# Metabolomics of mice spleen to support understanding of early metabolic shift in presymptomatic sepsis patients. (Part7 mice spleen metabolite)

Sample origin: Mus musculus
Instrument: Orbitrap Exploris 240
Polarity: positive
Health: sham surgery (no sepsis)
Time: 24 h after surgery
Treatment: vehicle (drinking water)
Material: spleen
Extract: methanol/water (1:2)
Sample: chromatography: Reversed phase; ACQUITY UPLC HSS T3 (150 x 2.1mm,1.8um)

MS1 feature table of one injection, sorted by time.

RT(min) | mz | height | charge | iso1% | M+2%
7.72 | 200.165 | 4.1e5 | - | - | -
7.72 | 235.169 | 2.5e5 | - | - | -
7.72 | 682.290 | 2.4e5 | - | - | -
7.72 | 130.159 | 2.2e5 | - | - | -
7.73 | 299.062 | 7.3e5 | - | - | -
7.73 | 529.385 | 6.0e5 | - | - | -
7.73 | 251.128 | 3.6e5 | - | - | -
7.73 | 249.185 | 2.8e5 | - | - | -
7.73 | 183.138 | 2.5e5 | - | - | -
7.73 | 259.190 | 2.4e5 | - | - | -
7.74 | 378.212 | 1.2e6 | - | - | -
7.74 | 495.224 | 1.2e6 | - | - | -
7.74 | 113.060 | 9.4e5 | - | - | -
7.74 | 304.176 | 8.2e5 | - | - | -
7.74 | 596.580 | 6.8e5 | - | - | -
7.74 | 199.180 | 4.1e5 | - | - | -
7.75 | 149.023 | 1.7e6 | - | - | -
7.75 | 298.178 | 1.3e6 | - | - | -
7.75 | 242.211 | 1.1e6 | - | - | -
7.75 | 794.767 | 6.2e5 | 1 | 62 | -
7.75 | 246.222 | 3.9e5 | - | - | -
7.75 | 133.101 | 3.9e5 | - | - | -
7.75 | 249.149 | 3.6e5 | - | - | -
7.75 | 233.117 | 3.5e5 | - | - | -
7.75 | 151.148 | 3.1e5 | - | - | -
7.77 | 266.152 | 2.2e6 | 1 | 15 | -
7.77 | 243.195 | 1.5e6 | - | - | -
7.77 | 107.049 | 1.4e6 | - | - | -
7.77 | 177.055 | 1.3e6 | - | - | -
7.77 | 227.212 | 6.7e5 | - | - | -
7.77 | 210.185 | 3.4e5 | - | - | -
7.77 | 97.101 | 3.3e5 | - | - | -
7.77 | 115.075 | 2.8e5 | - | - | -
7.78 | 109.101 | 1.1e6 | - | - | -
7.78 | 95.085 | 6.5e5 | - | - | -
7.78 | 658.287 | 4.1e5 | - | - | -
7.78 | 235.133 | 3.7e5 | - | - | -
7.78 | 127.112 | 3.4e5 | - | - | -
7.79 | 255.159 | 5.4e5 | - | - | -
7.79 | 241.178 | 4.9e5 | - | - | -
